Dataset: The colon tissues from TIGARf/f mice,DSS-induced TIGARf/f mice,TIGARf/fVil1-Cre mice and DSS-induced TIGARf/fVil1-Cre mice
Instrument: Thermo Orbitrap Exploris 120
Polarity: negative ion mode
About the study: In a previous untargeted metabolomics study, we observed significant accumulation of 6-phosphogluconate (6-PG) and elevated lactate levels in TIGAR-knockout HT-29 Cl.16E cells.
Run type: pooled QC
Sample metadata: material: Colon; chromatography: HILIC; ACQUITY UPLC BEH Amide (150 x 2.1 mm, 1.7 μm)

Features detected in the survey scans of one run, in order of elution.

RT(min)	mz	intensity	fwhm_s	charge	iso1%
1.34	72.0091	7.8e4	3	-	-
1.34	72.9931	5.4e4	2	-	-
1.35	104.0129	5.2e4	3	-	-
1.35	114.9493	3.6e4	10	-	-
1.36	73.0295	2.7e5	2	-	-
1.36	135.8948	8.5e4	3	-	-
1.36	132.9003	3.8e4	3	-	-
1.37	71.0139	1.8e5	2	-	-
1.37	89.0244	1.1e5	9	-	-
1.37	108.0455	8.7e4	2	-	-
1.37	151.0402	7.6e4	3	-	-
1.37	144.9918	7.4e4	2	-	-
1.38	101.0244	4.5e4	13	-	-
1.38	141.0921	3.7e4	2	-	-
1.39	80.0016	1.7e5	43	-	-
1.39	94.0299	1.4e5	2	-	-
1.39	117.0207	1.1e5	14	-	-
1.39	109.0156	1.0e5	13	-	-
1.39	118.0160	9.2e4	23	-	-
1.39	79.9573	6.6e4	7	-	-
1.39	104.0129	6.5e4	2	1	5
1.39	127.0149	6.1e4	4	-	-
1.39	79.0178	6.1e4	4	-	-
1.39	106.0285	4.8e4	35	-	-
1.39	149.0609	3.9e4	2	-	-
1.39	119.0366	3.5e4	48	-	-
1.40	72.9931	6.5e4	3	-	-
1.40	82.9610	3.4e4	3	-	-
1.41	109.0408	2.1e5	2	-	-
1.41	71.0139	1.8e5	6	-	-
1.41	89.0244	1.5e5	7	-	-
1.41	116.0354	1.3e5	2	-	-
1.41	113.0357	6.2e4	2	-	-
1.41	75.0088	1.6e5	7	-	-
1.41	93.0095	9.7e4	11	-	-
1.41	98.0248	7.2e4	8	-	-
1.41	123.9021	4.7e4	10	-	-
1.42	119.9470	2.9e5	5	-	-
1.42	143.9914	2.5e5	6	1	3
1.42	124.0016	1.6e5	21	1	4
1.42	94.9807	1.6e5	7	-	-
1.42	132.8679	1.4e5	45	-	-
1.42	112.0153	1.1e5	3	-	-
1.42	116.9725	1.0e5	5	-	-
1.42	130.9711	6.4e4	2	-	-
1.42	127.0013	5.8e4	7	-	-
1.42	104.0129	4.7e4	5	-	-
1.42	92.9280	4.1e4	6	-	-
1.42	76.9700	3.7e4	13	-	-
1.44	118.9809	6.4e4	3	-	-
1.45	114.0197	1.4e5	3	-	-
1.45	156.9964	3.6e4	4	-	-
1.47	122.0250	4.5e4	4	-	-
1.47	96.0091	4.1e4	8	-	-
1.47	118.9926	3.8e4	5	-	-
1.48	115.0401	2.8e5	5	1	6
1.48	71.0139	2.6e5	3	1	4
1.48	80.9168	1.5e5	8	-	-
1.48	112.0153	1.1e5	3	-	-
1.48	99.0088	5.2e4	9	-	-
1.48	152.0121	5.2e4	3	-	-
1.49	75.0088	1.4e5	7	-	-
1.49	129.0306	9.1e4	3	1	4
1.49	102.0098	7.3e4	4	-	-
1.52	148.9702	3.5e4	10	-	-
1.52	134.8947	2.6e5	4	-	-
1.52	143.9915	2.0e5	7	-	-
1.52	136.8917	8.4e4	3	-	-
1.52	121.0409	4.5e4	3	-	-
1.53	121.0157	9.7e4	11	-	-
1.53	126.9762	3.9e4	25	-	-
1.53	156.9635	1.5e5	3	1	2
1.54	75.0088	9.6e4	2	-	-
1.55	95.0251	1.0e5	4	-	-
1.56	116.9725	6.0e4	3	-	-
1.56	104.0129	4.1e4	4	-	-
1.57	89.0244	1.0e5	3	-	-
1.57	129.0921	1.7e5	5	1	7
1.57	80.9168	1.4e5	20	-	-
1.57	98.0248	6.3e4	5	-	-
1.58	114.9341	1.3e5	8	-	-
1.58	112.0153	1.1e5	3	-	-
1.58	104.0353	7.7e4	4	1	4
1.58	74.0248	4.3e4	5	-	-
1.59	75.0088	1.1e5	3	-	-
1.60	109.0156	9.0e4	11	-	-
1.60	102.0098	7.6e4	9	-	-
1.60	100.0040	7.3e4	3	-	-
1.60	98.9491	3.8e4	8	-	-
1.61	80.9652	2.9e5	4	-	-
1.61	108.0316	4.9e4	12	-	-
1.62	143.1078	2.7e5	10	-	-
1.62	75.0088	1.2e5	2	-	-
1.62	104.0129	4.6e4	6	-	-
1.62	96.0203	2.2e5	6	-	-
1.62	135.0431	1.7e5	2	-	-
1.62	89.0244	1.0e5	11	-	-
1.63	73.0295	2.5e5	2	-	-
1.63	94.9807	1.4e5	10	-	-
1.63	112.0153	1.1e5	18	-	-
1.63	118.0160	7.7e4	12	-	-
1.63	95.0253	7.5e4	4	-	-
1.63	76.9700	3.4e4	17	-	-
1.64	143.9915	1.6e5	3	-	-
1.64	84.9907	1.5e5	6	-	-
1.64	124.0016	1.3e5	41	-	-
1.64	72.9931	5.6e4	6	-	-
1.64	119.9470	1.7e5	10	-	-
1.66	129.0558	1.1e5	23	-	-
1.67	73.0295	2.4e5	1	-	-
1.67	114.9344	1.2e5	3	-	-
1.67	98.9491	3.7e4	9	-	-
1.68	143.1078	2.2e5	80	-	-
1.68	83.0251	6.9e4	12	-	-
1.68	83.0502	4.0e4	3	-	-
1.68	109.0409	3.6e4	11	-	-
1.68	96.0204	2.0e5	4	-	-
1.69	95.0251	1.0e5	7	-	-
1.69	80.9653	7.8e4	4	-	-
1.69	133.9918	4.7e4	5	-	-
1.70	84.9907	1.4e5	4	-	-
1.70	95.9523	3.7e4	9	-	-
1.70	111.0313	3.6e4	6	-	-
1.71	73.0295	2.3e5	5	-	-
1.71	116.9725	8.5e4	3	-	-
1.71	139.0150	5.5e4	11	1	7
1.73	94.9807	1.4e5	10	-	-
1.74	95.9523	4.2e4	3	-	-
1.75	93.0095	9.3e4	14	-	-
1.75	102.0098	8.1e4	7	-	-
1.75	96.0091	4.1e4	27	-	-
1.75	74.0036	3.3e4	15	-	-
1.75	137.0105	1.4e5	4	1	4
1.75	121.9441	7.5e4	27	-	-
1.76	143.9914	1.6e5	10	-	-
1.77	105.9605	3.5e4	15	-	-
1.77	73.0295	2.3e5	3	-	-
1.77	119.9470	1.9e5	11	-	-
1.79	115.0401	4.5e4	4	-	-
1.80	98.0248	6.6e4	6	-	-
1.81	109.0156	8.5e4	6	-	-
1.81	98.9491	3.7e4	9	-	-
1.82	101.0608	2.1e5	27	-	-
1.84	115.0037	8.5e4	4	1	3
1.84	118.0159	6.8e4	2	-	-
1.84	104.0129	4.2e4	5	-	-
1.84	82.9461	3.5e4	10	-	-
1.85	119.0250	5.0e4	2	-	-
1.85	115.0401	4.2e4	2	-	-
1.86	75.0089	1.1e5	3	-	-
1.86	89.0244	1.0e5	7	-	-
1.86	132.8679	1.1e5	6	-	-
1.86	118.9809	4.4e4	12	-	-
1.87	94.9807	1.3e5	3	-	-
1.87	121.9441	7.0e4	5	-	-
1.87	83.0251	5.9e4	3	-	-
1.87	113.0357	3.6e4	3	-	-
1.88	135.0431	1.5e5	2	-	-
1.88	84.9907	1.4e5	2	-	-
1.88	109.0156	8.5e4	2	-	-
1.88	93.0095	7.7e4	4	-	-
1.89	86.0247	1.9e5	12	-	-
1.90	101.0244	6.3e4	30	-	-
1.90	72.0091	3.7e4	20	-	-
1.91	133.9918	1.0e5	4	-	-
1.92	116.9725	9.2e4	14	-	-
1.93	84.9907	1.5e5	3	-	-
1.93	121.9444	6.5e4	4	-	-
1.93	104.0129	4.4e4	5	1	5
1.94	99.0088	3.0e5	2	-	-
1.95	101.0608	1.6e5	88	-	-
1.95	132.8679	1.1e5	4	-	-
1.95	109.0156	9.2e4	5	-	-
1.95	118.0160	7.6e4	6	-	-
1.95	118.9270	6.1e4	3	-	-
1.96	75.0088	1.5e5	9	-	-
1.96	151.0513	3.9e4	7	-	-
1.96	84.9907	1.5e5	3	-	-
1.96	93.0095	8.3e4	2	-	-
1.96	79.9573	7.8e4	2	-	-
1.97	116.9726	9.2e4	16	-	-
1.97	121.9718	6.3e4	1	-	-
1.97	115.0402	4.8e4	38	-	-
1.98	83.0251	1.3e5	7	-	-
1.99	73.0295	2.7e5	11	-	-
1.99	96.0203	2.4e5	8	-	-
1.99	89.0244	2.2e5	7	-	-
1.99	112.0153	1.1e5	5	-	-
2.00	80.9168	1.1e5	10	-	-
2.00	121.9803	4.8e4	2	-	-
2.00	87.0087	1.8e5	15	-	-
2.01	83.0139	3.0e5	4	-	-
2.01	145.0268	1.1e5	10	-	-
2.01	136.9913	6.0e4	4	-	-
2.01	103.0176	3.4e4	10	-	-
2.02	84.9907	2.1e5	3	-	-
2.02	112.0153	1.4e5	3	-	-
2.02	86.0247	1.2e5	2	-	-
2.02	79.0176	8.1e4	10	-	-
2.03	89.9654	1.3e5	3	-	-
2.03	76.9700	3.4e4	95	-	-
2.04	119.9698	3.1e5	5	-	-
2.04	121.0157	1.5e5	11	-	-
2.05	119.9679	1.4e5	14	-	-
2.05	86.0247	1.3e5	4	-	-
2.05	119.9659	7.1e4	13	-	-
2.06	104.0129	8.8e4	3	-	-
2.06	98.0248	6.7e4	7	-	-
2.06	91.0302	3.4e4	8	-	-
2.08	96.0091	4.2e4	39	-	-
2.09	114.9207	3.8e4	8	-	-
2.10	117.9288	2.3e5	5	-	-
2.10	80.9168	1.2e5	10	-	-
2.10	72.9931	9.8e4	15	-	-
2.10	80.0016	3.1e5	8	-	-
2.10	87.0087	2.5e5	2	-	-
2.10	121.0156	1.7e5	4	-	-
2.10	109.0157	1.6e5	9	-	-
2.10	136.0264	1.4e5	11	-	-
2.10	79.0176	1.2e5	7	-	-
2.11	73.0295	2.8e5	4	-	-
2.11	117.0204	1.9e5	10	-	-
2.11	119.0348	1.8e5	3	-	-
2.11	112.0153	1.8e5	7	-	-
2.13	133.0268	3.2e4	22	-	-
2.14	73.0295	2.7e5	3	-	-
2.14	121.0156	1.9e5	2	-	-
2.14	78.9189	1.1e5	13	-	-
2.14	98.0248	5.6e4	3	-	-
2.14	74.0036	4.0e4	51	-	-
2.15	155.0614	6.1e4	14	-	-
2.16	111.0139	1.1e5	3	-	-
2.16	91.0302	3.3e4	9	-	-
2.17	111.0563	1.3e5	3	-	-
2.17	111.0311	5.5e4	29	-	-
2.17	159.0424	3.5e4	21	-	-
2.18	111.0144	3.1e5	4	-	-
2.18	146.0347	2.3e5	21	-	-
2.18	109.0156	2.1e5	4	-	-
2.18	112.9992	1.5e5	14	-	-
2.18	104.0129	1.5e5	13	-	-
2.18	133.0396	5.1e4	20	-	-
2.18	122.0231	4.7e4	17	-	-
2.18	94.0046	3.5e4	19	-	-
2.18	107.0363	3.3e4	15	-	-
2.19	84.9907	3.1e5	10	-	-
2.19	117.0208	2.6e5	5	1	6
2.19	121.0156	2.3e5	5	-	-
2.19	73.0295	2.2e5	6	-	-
2.19	81.9531	1.7e5	12	-	-
2.19	123.0186	9.2e4	17	-	-
2.19	134.0346	6.5e4	19	-	-
2.19	136.0153	4.8e4	8	-	-
2.19	87.0451	4.7e4	9	-	-
2.19	107.0124	4.7e4	14	-	-
2.19	145.1235	4.1e4	18	-	-
2.19	95.0363	3.8e4	19	-	-
2.19	114.9206	3.2e4	7	-	-
2.20	120.9731	2.5e5	13	1	9
2.20	136.0264	1.7e5	18	-	-
2.20	79.0176	1.4e5	5	-	-
2.20	134.0107	7.7e4	20	-	-
2.20	90.0098	7.2e4	23	-	-
2.21	112.0171	3.0e5	5	1	6
2.21	109.0156	2.0e5	3	-	-
2.21	145.0268	2.0e5	21	-	-
2.21	118.0160	1.9e5	10	-	-
2.21	144.0316	1.9e5	21	-	-
2.21	103.0176	6.8e4	11	-	-
2.21	157.0394	5.4e4	19	-	-
2.21	148.0501	5.3e4	18	-	-
2.21	121.0392	4.2e4	21	-	-
2.21	110.0360	3.8e4	19	-	-
2.21	82.0173	3.2e4	16	-	-
2.21	119.0238	1.3e5	18	-	-
2.21	92.0254	1.3e5	11	-	-
2.21	108.0316	1.2e5	21	-	-
2.21	82.0285	1.1e5	19	-	-
2.21	106.0286	1.0e5	19	-	-
2.21	147.0190	9.0e4	16	-	-
2.21	119.0366	7.7e4	17	-	-
2.21	107.0237	7.6e4	16	-	-
2.21	94.0240	6.4e4	18	-	-
2.22	132.8679	1.3e5	14	-	-
2.22	92.0128	8.8e4	21	-	-
2.22	95.0251	8.1e4	15	-	-
2.22	157.0870	7.5e4	7	-	-
2.23	119.9845	1.4e5	13	-	-
2.23	111.0310	7.8e4	7	-	-
2.23	134.0235	3.6e4	21	-	-
2.24	98.0248	6.3e4	5	-	-
2.24	141.0458	5.7e4	24	-	-
2.24	103.0176	5.6e4	4	-	-
2.25	84.9907	2.5e5	2	-	-
2.25	80.9168	9.9e4	2	-	-
2.25	74.0248	6.7e4	15	-	-
2.26	117.9288	2.2e5	8	-	-
2.26	105.0710	3.5e4	9	-	-
2.27	119.9474	1.7e5	15	-	-
2.27	132.8679	1.1e5	4	-	-
2.27	135.0122	4.1e4	6	-	-
2.28	119.0171	2.7e5	20	-	-
2.28	84.9907	2.1e5	4	-	-
2.29	80.0016	2.2e5	31	-	-
2.29	117.9288	2.0e5	5	-	-
2.29	73.0295	1.9e5	7	-	-
2.29	118.0511	1.1e5	4	-	-
2.30	80.9168	9.2e4	3	-	-
2.30	98.0248	7.0e4	9	-	-
2.32	116.9725	8.3e4	19	-	-
2.32	104.0129	7.1e4	5	-	-
2.32	103.0176	3.5e4	42	-	-
2.32	80.9168	8.8e4	11	-	-
2.32	91.0302	3.2e4	7	-	-
2.33	86.0247	1.6e5	16	-	-
2.33	121.0157	1.3e5	69	-	-
2.33	124.0016	1.2e5	78	-	-
2.33	93.0094	9.8e4	23	-	-
2.34	132.8679	1.2e5	4	-	-
2.35	80.9651	1.4e5	5	-	-
2.35	89.0244	1.3e5	6	-	-
2.36	157.9707	7.4e4	12	-	-
2.37	100.0040	2.1e5	4	1	4
2.37	117.9287	1.9e5	14	-	-
2.38	86.0247	1.9e5	3	-	-
2.38	119.9472	1.6e5	9	-	-
2.38	118.9270	4.8e4	4	-	-
2.40	104.0129	6.3e4	6	-	-
2.43	71.0139	1.2e5	12	-	-
2.43	73.9964	9.9e4	5	-	-
2.44	80.9652	2.0e5	3	-	-
2.44	89.0244	1.5e5	3	-	-
2.46	98.0248	7.7e4	12	-	-
2.46	146.0459	5.8e4	53	-	-
2.46	115.0150	5.0e4	2	-	-
2.47	86.0247	2.2e5	6	-	-
2.47	85.0295	1.3e5	7	-	-
2.47	97.0408	7.4e4	4	-	-
2.47	89.0244	1.5e5	3	-	-
2.47	93.0095	8.6e4	7	-	-
2.47	102.0098	8.0e4	16	-	-
2.47	73.9964	7.7e4	10	-	-
2.47	104.0129	5.4e4	5	-	-
2.48	132.8679	1.6e5	6	-	-
2.48	87.0451	8.2e4	6	1	6
2.49	84.9908	1.5e5	5	-	-
2.49	100.0040	1.5e5	3	-	-
2.50	94.9807	1.3e5	38	-	-
2.50	123.9021	1.0e5	39	-	-
2.51	118.9270	4.7e4	8	-	-
2.51	127.9482	3.2e4	59	-	-
2.52	139.0765	1.9e5	5	1	8
2.52	136.8917	1.7e5	5	-	-
2.52	118.0160	9.4e4	3	-	-
2.52	140.9864	8.1e4	2	-	-
2.52	135.8948	5.7e4	5	1	7
2.52	144.0666	5.2e4	15	1	10
2.52	121.9803	3.4e4	17	-	-
2.53	135.0425	2.0e5	69	-	-
2.54	75.0088	2.0e5	8	-	-
2.54	132.8679	1.7e5	5	-	-
2.54	112.9993	7.4e4	5	-	-
2.54	83.0251	6.5e4	6	-	-
2.54	139.0262	4.4e4	15	-	-
2.54	118.9927	4.3e4	85	-	-
2.55	111.0200	2.4e5	12	-	-
2.55	73.0295	1.7e5	7	-	-
2.56	119.9471	1.1e5	2	-	-
2.58	109.0156	9.5e4	4	-	-
2.58	104.0129	5.9e4	4	-	-
2.59	113.0245	1.9e5	9	-	-
2.59	97.0408	4.1e4	5	-	-
2.60	115.0401	4.6e4	7	-	-
2.61	73.0295	1.7e5	8	-	-
2.61	150.0230	9.4e4	5	1	7
2.62	104.0129	5.1e4	3	-	-
2.64	86.0247	3.0e5	10	-	-
2.64	121.9719	1.8e5	5	-	-
2.64	129.0194	1.0e5	26	-	-
2.65	79.9574	2.2e5	5	-	-
2.65	84.9907	1.6e5	4	-	-
2.65	91.0553	1.0e5	4	1	10
2.65	112.9993	6.6e4	6	-	-
2.66	104.0129	5.6e4	2	-	-
2.67	89.0244	2.7e5	10	-	-
2.67	118.9270	4.4e4	23	-	-
2.68	123.0564	7.3e4	6	-	-
2.69	75.0088	1.7e5	5	-	-
2.69	84.9907	1.7e5	14	-	-
2.69	117.9287	1.6e5	8	-	-
2.69	112.0153	1.1e5	16	-	-
2.69	106.0285	4.3e4	33	-	-
2.70	115.0401	2.2e5	7	1	6
2.70	121.9719	1.8e5	6	-	-
2.70	118.0160	9.1e4	7	-	-
2.71	86.0247	2.8e5	2	-	-
2.71	109.0156	1.1e5	10	-	-
2.71	136.0265	8.8e4	14	-	-
2.71	104.0129	5.8e4	6	-	-
2.71	96.0091	3.3e4	14	-	-
